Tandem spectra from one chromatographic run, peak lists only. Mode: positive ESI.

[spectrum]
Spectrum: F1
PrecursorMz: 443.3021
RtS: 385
#m/z|intensità
115.0376|5
115.0546|5
124.9874|4
133.0859|13
135.1346|6
144.1160|5
145.1019|5
166.0877|7
195.1234|16
196.1260|8
215.0181|4
227.1990|11
255.1281|5
257.0740|5
264.9215|5
275.2557|6
298.0443|6
301.1754|7
310.1971|5
347.2183|6
355.2067|5
358.7824|5
361.2821|6
363.3099|100
364.3115|39
365.1334|5
365.3206|8
366.3162|7
372.1658|6
406.1664|6
407.2303|6
409.2246|6
409.7522|5
411.3772|6
419.1703|6
441.2214|5

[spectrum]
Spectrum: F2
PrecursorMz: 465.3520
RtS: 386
#m/z|intensità
109.0972|6
116.9750|4
127.0782|6
129.0691|6
131.0025|5
142.9761|5
161.0610|5
170.9934|4
193.1606|4
201.8014|5
227.2028|6
228.2061|4
229.1329|5
255.0610|5
296.9558|5
347.1622|4
365.1403|8
371.1542|5
373.6525|6
385.1490|7
385.2917|100
385.3455|5
386.2931|24
388.3111|4
390.1800|6
395.2040|5
402.2134|5
420.1860|7
423.1691|8
425.1841|8
429.7485|5
440.1469|6
442.1818|11
449.3313|4
460.2251|4
463.2745|6

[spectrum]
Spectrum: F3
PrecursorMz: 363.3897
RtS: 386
#m/z|intensità
147.1102|63
167.1381|78
183.0978|43
195.1209|67
203.1350|98
207.8763|91
221.1509|63
228.1571|24
243.1051|56
255.8976|89
262.2524|72
302.1428|22
307.2909|57
314.1698|74
316.1518|69
325.7776|76
329.2674|48
337.1902|26
345.2557|83
355.2849|72
361.2287|100

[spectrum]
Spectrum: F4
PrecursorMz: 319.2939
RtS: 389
#m/z|intensità
161.1292|48
245.0639|45
247.2494|42
248.1609|52
253.2242|64
261.1386|55
281.1303|73
292.1368|77
295.0522|63
303.2299|71
309.1811|100
317.2072|58
317.2958|52

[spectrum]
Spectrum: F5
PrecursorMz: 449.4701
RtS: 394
#m/z|intensità
139.0746|76
165.0837|57
177.1104|48
207.0938|55
209.1292|60
211.1138|61
220.9734|69
222.9658|57
227.1963|58
255.9677|49
280.0835|57
295.1978|75
303.1711|64
314.2334|76
321.2142|49
324.3318|67
340.3806|66
347.0881|54
365.1730|48
367.1074|55
369.2151|46
384.0212|66
384.9734|46
385.1608|72
389.1823|55
400.9971|60
419.7493|84
427.2769|70
429.2207|45
446.4108|100
447.2606|72
447.2986|58
447.4233|58
447.7341|70

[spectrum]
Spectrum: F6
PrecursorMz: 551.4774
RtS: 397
#m/z|intensità
107.0843|35
135.0906|60
179.1078|45
184.1497|50
219.0786|49
266.1050|39
281.8952|37
283.2611|41
287.1438|35
288.1441|82
315.2824|39
320.1958|61
340.6638|42
367.2375|44
382.1832|37
399.3659|67
400.2448|39
409.9496|41
425.2196|43
429.2047|37
465.2473|49
466.2451|95
473.3412|85
473.3871|35
474.2918|38
475.3586|43
489.1769|46
497.2957|51
517.2852|50
538.8090|63
548.3807|47
548.4693|41
549.2593|39
549.3400|100
549.8870|38

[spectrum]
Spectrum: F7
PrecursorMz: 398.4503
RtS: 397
#m/z|intensità
95.0869|53
97.1020|53
107.0863|52
111.1207|47
117.8592|35
128.0697|40
139.0043|51
157.0432|56
167.0071|53
199.0323|55
212.1157|44
243.1582|44
268.2030|43
271.1523|51
289.7374|53
294.2430|45
295.2646|42
296.2947|37
299.1860|40
309.2783|100
310.3163|41
338.8445|48
339.1742|45
340.2085|44
345.6589|38
351.1899|41
354.3408|61
355.2029|42
357.2687|51
358.2210|57
360.0954|55
365.1886|40
386.2751|46
386.8934|49

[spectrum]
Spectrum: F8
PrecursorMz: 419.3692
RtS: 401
#m/z|intensità
97.1039|25
123.1188|23
132.1118|23
135.1044|25
136.0753|21
155.0692|26
176.9066|29
183.0305|25
188.1734|23
197.7903|19
231.0943|21
247.1650|20
249.1839|21
284.2783|22
284.9234|26
285.2158|26
285.8917|24
298.2776|24
325.1207|23
329.2242|21
329.9576|28
355.1200|23
380.7719|24
399.1264|21
399.2536|26
403.3278|28
406.7240|19
407.1817|21
416.3705|70
416.7178|21
417.2318|20
417.2908|20
417.3727|100

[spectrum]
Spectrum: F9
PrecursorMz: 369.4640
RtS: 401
#m/z|intensità
131.1324|21
149.0248|30
151.1467|32
152.0606|34
163.1106|22
165.0920|32
171.1106|21
194.0578|24
225.0383|20
226.8575|25
233.2320|30
238.0421|28
245.2290|35
249.1085|34
250.9840|23
261.0743|31
281.0536|37
281.1069|20
283.2665|30
289.2461|28
293.1445|27
294.6764|30
311.2912|23
314.2017|30
324.2852|29
324.3231|100
325.1925|21
325.2176|29
325.3344|23
326.3383|32
327.2016|25
346.2508|21
349.0856|36
367.2256|28
367.2752|28
367.3718|23

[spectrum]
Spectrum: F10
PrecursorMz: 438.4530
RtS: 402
#m/z|intensità
132.1031|41
159.9215|59
165.0837|34
186.0963|44
188.0997|100
227.1033|57
227.1243|46
232.1180|51
232.8583|44
267.1641|38
272.7059|49
277.1306|33
278.9191|43
279.2116|77
283.2631|36
284.2721|41
295.1992|44
303.2057|36
309.2827|49
315.1725|36
338.2509|60
342.7639|66
356.2459|46
380.2556|56
382.2216|33
391.8249|44
393.6903|50
399.2218|44
402.2574|48
406.0661|49
417.2460|44
427.2892|37
436.3496|45
436.4910|34

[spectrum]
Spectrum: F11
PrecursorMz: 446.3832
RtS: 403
#m/z|intensità
92.0551|43
117.0740|86
125.0718|57
147.1223|58
179.1049|53
181.8800|58
185.1365|46
195.0793|43
217.1005|58
233.1712|58
253.1546|45
267.1543|45
275.2521|48
293.1854|55
294.0754|43
310.2815|100
327.3276|43
328.3149|49
329.2169|43
333.2003|49
355.2250|52
365.2567|44
367.3018|51
374.1605|49
377.6755|53
405.2604|43
408.1660|46
429.3402|47
435.2892|70
443.3421|54
443.3871|90
443.7803|43
443.7943|62
444.1830|47
444.3328|55
444.3821|82

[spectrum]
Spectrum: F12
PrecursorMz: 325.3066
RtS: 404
#m/z|intensità
97.0391|54
135.1182|85
143.1022|83
149.1277|93
155.1137|83
160.1430|33
213.2123|57
219.1224|89
223.9593|85
242.9717|33
248.2423|74
259.1773|41
267.2616|56
268.1700|48
268.2645|85
269.1714|91
279.1550|100
281.2403|69
283.3400|69
285.2795|57
293.1103|50
296.2703|57
305.2539|81
309.2545|33
322.8496|39
323.2345|96

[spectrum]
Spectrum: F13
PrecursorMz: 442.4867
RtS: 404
#m/z|intensità
96.0556|34
97.0979|35
99.0450|42
102.0882|38
109.1013|45
133.0833|38
153.1299|46
160.1379|40
197.8546|40
209.1830|32
210.1174|33
217.1327|52
221.1360|34
227.1977|36
237.1535|38
241.1882|39
241.2346|33
242.0575|40
249.1806|35
251.1605|36
264.8271|33
271.1634|44
279.2281|33
297.2336|44
309.2749|100
310.2772|52
315.1787|39
316.1729|38
317.1858|57
338.2361|40
345.1554|38
348.7398|48
373.2601|43
375.1888|40
397.2360|41
440.3749|62

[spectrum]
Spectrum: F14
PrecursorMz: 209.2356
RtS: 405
#m/z|intensità
79.0458|16
93.0658|10
107.0840|27
111.1183|38
123.1164|35
137.1296|29
139.1049|39
149.1348|26
163.0952|34
173.1206|22
191.1763|100
192.1825|36

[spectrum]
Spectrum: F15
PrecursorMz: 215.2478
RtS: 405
#m/z|intensità
140.9464|80
153.8891|17
157.0852|61
164.1541|74
167.0376|100
169.0238|83
179.1766|78
195.1764|78
199.1329|52
213.1395|83

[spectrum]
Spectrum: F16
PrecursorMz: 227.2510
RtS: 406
#m/z|intensità
107.0800|25
108.0872|28
109.1034|26
111.0786|24
111.1184|21
114.9584|25
116.0792|19
121.1005|28
122.1007|20
123.1187|34
129.8683|17
135.1112|21
137.1311|24
139.1050|27
143.1098|27
147.0088|28
149.1315|28
153.1272|29
163.9427|17
165.1604|25
167.1406|17
167.1895|21
184.9848|16
185.1175|25
186.1966|30
186.9577|21
187.0312|32
191.0230|22
191.1771|100
192.1799|18
209.1205|21
209.1904|81
210.1808|34
210.2010|22
212.1298|22
225.1043|17

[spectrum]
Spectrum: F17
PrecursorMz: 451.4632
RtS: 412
#m/z|intensità
102.0903|68
134.0747|67
177.1098|100
177.1343|44
178.1156|51
211.0965|44
213.2212|56
217.1562|48
221.1384|54
227.1933|56
258.2428|66
276.1410|51
279.9737|44
283.1650|56
284.1749|48
289.1581|52
292.1539|46
293.1684|57
332.1373|56
334.1932|59
342.2557|59
357.3473|44
361.2325|51
363.3208|62
382.2139|77
386.1848|48
391.2815|51
395.3268|46
403.3198|44
414.2677|94
417.3599|43
428.2154|47
430.3677|61
431.3549|56
448.2733|62
449.3230|57

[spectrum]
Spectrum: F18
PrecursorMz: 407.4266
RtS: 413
#m/z|intensità
133.0851|45
134.0929|22
141.0411|13
168.0527|18
172.1378|14
177.1077|32
213.2178|18
221.0977|21
221.1362|18
239.1484|100
239.7811|14
240.1498|28
241.8688|16
255.2200|13
257.2383|17
259.1518|13
260.1491|18
283.1727|13
299.8021|14
301.2649|14
302.2743|13
309.2686|14
317.1682|11
319.2413|25
328.1959|16
336.0731|15
342.2484|13
345.2961|12
349.2641|16
351.3015|16
364.3217|12
365.1882|13
369.1922|16
399.0946|16
405.2559|12
405.3086|13

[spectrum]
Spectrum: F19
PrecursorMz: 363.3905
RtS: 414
#m/z|intensità
113.1330|31
117.0870|46
127.0716|27
133.0860|100
136.9146|23
151.0978|27
177.1117|36
187.1783|17
194.9904|36
195.1242|73
197.1276|44
199.0630|32
211.1919|30
231.1065|44
249.1431|30
257.2428|34
259.0493|23
269.9851|34
274.1670|40
281.2471|37
282.2526|41
283.1526|28
319.2793|35
321.2356|29
325.1854|27
359.2232|22
359.2685|38
360.8545|41
361.1319|18
361.3598|50
361.6828|27

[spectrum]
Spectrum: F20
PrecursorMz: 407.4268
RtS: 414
#m/z|intensità
119.0807|55
133.0872|79
159.1223|52
169.1923|50
177.1078|10
217.0888|56
233.1591|55
239.1496|100
239.2022|49
251.1606|36
258.2428|64
277.0909|33
297.2406|28
301.2649|38
309.2862|48
323.2826|45
341.2588|17
346.6620|57
347.1846|57
349.1786|64
351.2455|71
358.8122|36
359.2195|50
367.2295|27
371.1779|20
379.3481|20
386.2435|56
389.2883|40
390.3020|31
405.2379|41
405.3126|36
405.3406|59

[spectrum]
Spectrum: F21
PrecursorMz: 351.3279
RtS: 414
#m/z|intensità
155.1857|35
183.1733|45
187.0395|22
190.0370|15
214.9828|45
272.2165|52
279.1053|83
297.9512|34
309.2197|67
310.1933|37
312.8240|16
313.2852|8
315.2644|30
321.2285|40
333.2942|46
334.2151|52
336.2482|19
349.1452|54
349.1789|100
349.2062|44
349.2419|35
349.2698|37

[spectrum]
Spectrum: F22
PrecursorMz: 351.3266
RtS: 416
#m/z|intensità
149.0623|54
195.0963|40
207.0168|63
218.9638|49
236.1652|61
255.2108|47
288.2219|34
291.1075|40
309.1981|100
327.2813|28
331.3036|74
339.3502|39
347.3964|29
349.1084|36
349.1817|34
349.2800|43

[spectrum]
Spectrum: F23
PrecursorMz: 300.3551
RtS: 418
#m/z|intensità
79.0795|68
121.0979|85
124.1166|81
135.1136|63
137.1336|86
149.1375|88
161.1317|12
166.1645|66
179.0117|59
191.0864|42
193.1579|64
193.2021|100
194.1604|69
205.1909|76
208.1289|92
221.2250|56
232.8766|39
242.0514|59
243.2449|64
245.2260|63
263.2267|54
281.2538|97
282.2793|56
283.2586|66
285.2830|68
298.1780|80
298.2467|69
298.3472|71

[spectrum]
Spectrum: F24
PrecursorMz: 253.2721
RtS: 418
#m/z|intensità
97.0666|34
111.1164|18
113.9642|12
113.9918|27
122.1096|31
124.1233|24
125.0963|23
125.1297|20
135.1090|20
135.1275|11
137.1266|23
139.1122|29
143.1118|35
145.8170|25
147.1151|35
148.1694|20
161.1316|24
177.1661|20
179.1449|38
183.0602|22
186.1289|12
193.1053|33
193.2021|23
202.0984|35
211.8084|17
211.9764|19
214.1288|27
217.1945|81
218.1927|21
235.2017|100
236.1068|11
236.2077|23
239.1652|31

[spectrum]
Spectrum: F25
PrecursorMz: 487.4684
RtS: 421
#m/z|intensità
106.0715|64
119.0896|80
156.1045|81
157.0482|67
177.1080|69
192.1224|59
223.1474|88
223.7930|60
244.1710|75
254.1343|59
277.0349|57
299.2254|60
302.3716|55
310.1586|63
334.7833|65
343.1993|63
351.2497|60
368.2260|71
399.3059|76
400.6989|71
417.2141|60
417.6532|65
425.2053|61
430.2238|68
431.2563|64
451.8032|57
453.2849|61
453.7892|68
460.3497|75
460.7639|63
471.1248|64
471.3495|75
475.7580|75
484.3299|57
484.4044|92
485.2905|100

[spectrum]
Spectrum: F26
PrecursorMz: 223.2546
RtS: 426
#m/z|intensità
121.1003|34
125.0943|28
135.1347|31
139.0584|43
151.0027|36
153.1278|32
163.1440|36
177.1690|41
181.0547|28
182.9597|36
198.0426|6
199.0605|35
205.1958|100
206.1973|29
207.7964|9
209.0819|43
213.0792|10
221.2342|28

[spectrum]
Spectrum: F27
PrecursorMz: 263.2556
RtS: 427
#m/z|intensità
105.0696|32
139.0373|23
149.1402|24
160.1358|30
203.7912|11
223.0910|36
227.0888|35
241.1085|23
259.1171|21
261.1268|100

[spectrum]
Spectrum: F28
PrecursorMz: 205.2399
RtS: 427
#m/z|intensità
100.9916|65
121.0937|18
133.1020|86
145.9278|100
159.0798|94
163.9354|67
170.0972|82
176.9651|43
186.9555|80
193.1112|98
199.9516|25
203.1582|63

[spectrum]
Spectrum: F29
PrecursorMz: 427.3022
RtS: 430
#m/z|intensità
142.9432|31
147.9445|32
181.1940|28
183.1386|44
183.2356|17
191.1803|34
227.1428|35
230.0704|26
231.0858|39
233.0563|22
261.1617|29
297.1726|22
303.2237|37
307.1975|38
308.2482|25
309.2693|63
311.2919|100
317.0803|30
324.3275|32
325.3296|25
339.3432|27
353.9180|50
357.4045|35
383.1997|40
409.3499|33
411.3413|25
412.2620|34
425.2034|28
425.2523|26
425.2939|32
425.3513|21

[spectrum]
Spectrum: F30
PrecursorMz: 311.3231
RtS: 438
#m/z|intensità
115.0547|38
134.0196|71
135.0467|46
135.1138|65
137.1454|41
178.1610|49
181.2019|100
195.1741|49
203.1042|63
203.8763|54
227.0587|63
231.1007|95
236.1603|63
265.1127|57
267.0766|52
271.2491|56
287.9112|40
295.2441|63
297.2737|62
299.6854|63
303.0606|70
304.3091|51
306.8067|57
307.7660|37

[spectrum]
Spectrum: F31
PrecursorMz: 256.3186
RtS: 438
#m/z|intensità
109.1036|65
149.0866|62
162.1110|68
206.1415|59
213.9194|44
222.9186|85
223.0880|100
235.8778|74
238.0159|65
245.9592|53

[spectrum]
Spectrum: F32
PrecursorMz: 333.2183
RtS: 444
#m/z|intensità
116.0542|65
137.1250|65
199.1680|48
222.0973|53
256.8710|48
264.9584|62
269.1405|100
277.2085|76
290.0301|79
291.1598|47
293.1735|55
311.0684|71
313.2698|70
315.2026|44
315.2768|61
318.0887|35
329.1936|45
331.0847|48
331.1499|71

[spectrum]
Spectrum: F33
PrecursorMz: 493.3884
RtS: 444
#m/z|intensità
109.1020|6
143.0008|7
151.1133|9
155.0956|8
168.1027|6
175.0912|8
185.1430|7
188.1035|9
195.0276|7
210.1158|8
217.0989|7
226.1281|7
244.1317|8
248.1467|9
254.1449|8
257.2443|8
314.2388|11
315.2238|7
327.1712|8
341.6873|9
349.0394|8
413.3246|100
414.3278|45
415.3279|7
416.3303|8
417.4599|9
418.2328|7
435.2181|7
438.2916|9
451.3147|7
452.8295|9
455.3284|14
473.3584|7
475.3725|10
490.3009|9
491.2917|8

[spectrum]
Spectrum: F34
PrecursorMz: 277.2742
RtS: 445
#m/z|intensità
114.8993|62
134.0638|96
137.0038|35
150.0508|93
191.1286|16
199.1763|100
237.1150|64
245.0744|67
252.7570|11
256.1218|91
261.2428|24
275.0653|62

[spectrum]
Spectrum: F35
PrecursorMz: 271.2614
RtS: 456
#m/z|intensità
109.1018|61
110.0057|89
119.9514|74
135.0078|74
136.9920|41
165.1278|89
197.0249|57
213.1609|83
242.1824|96
248.1556|100
255.2034|78

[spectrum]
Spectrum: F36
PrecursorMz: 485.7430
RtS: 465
#m/z|intensità
122.0706|24
133.0979|21
135.0448|25
177.1061|20
247.1694|27
251.2345|24
254.1543|37
280.1683|30
313.1989|24
323.2485|20
347.1345|23
374.8712|23
415.1818|21
415.2548|26
424.2816|26
427.3698|21
437.2550|22
470.4056|19
471.3773|21
473.0811|26
477.9892|28
483.3166|27
483.3782|100
483.6538|28
483.9937|28

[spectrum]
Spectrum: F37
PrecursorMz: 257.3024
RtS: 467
#m/z|intensità
96.9065|92
117.0855|73
123.1195|62
125.1260|56
152.1769|12
169.0717|79
170.1914|48
187.1713|75
196.0880|100
201.1841|83
205.1922|65
219.2125|94
221.2204|73
223.2109|81
229.9778|23
237.2223|90
255.0881|88
255.2326|87

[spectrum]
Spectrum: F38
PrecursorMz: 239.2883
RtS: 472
#m/z|intensità
95.0897|37
97.1027|34
98.9052|20
109.1006|100
111.1172|28
113.1338|27
123.1169|69
137.1346|33
151.1429|28
152.1550|30
188.1038|28
200.2286|34
209.1078|26
211.0894|20
214.1566|34
237.1340|23
237.2321|37

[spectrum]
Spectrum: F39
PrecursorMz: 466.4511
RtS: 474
#m/z|intensità
133.0843|78
187.0843|49
195.1306|100
197.1568|81
228.1827|65
229.1216|62
239.2345|77
243.0851|62
284.1063|65
301.2047|68
308.9383|58
309.2776|58
315.2311|72
317.2305|72
322.3979|51
322.8126|60
328.9159|78
331.2552|89
337.3022|55
361.3295|55
370.7640|48
373.1897|71
376.9590|46
379.2033|95
384.3177|75
392.3200|58
408.2492|57
408.3738|58
409.3355|66
421.3114|71
427.3497|52
439.2256|65
447.3876|48
449.3824|83
463.2900|52
464.0699|68

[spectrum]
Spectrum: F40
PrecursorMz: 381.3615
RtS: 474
#m/z|intensità
78.0341|53
107.0931|79
113.0554|65
154.1126|36
171.1169|47
189.1641|62
193.1177|40
194.7888|40
201.1700|48
206.8804|60
219.1357|60
229.8813|36
276.2552|42
277.0927|48
295.1978|77
298.8641|48
313.1992|44
315.2064|56
318.2521|52
324.3268|40
336.2869|30
338.3428|100
340.8640|40
352.8010|48
358.1740|34
358.2079|39
363.2613|56
363.2995|52
364.3165|82
378.3628|38
379.2814|58
379.3583|57

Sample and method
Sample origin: Homo sapiens
Mass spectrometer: maXis
Clinical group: healthy
Material: skin swab
Method: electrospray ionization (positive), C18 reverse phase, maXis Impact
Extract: ethanol-water (1:1)
Project: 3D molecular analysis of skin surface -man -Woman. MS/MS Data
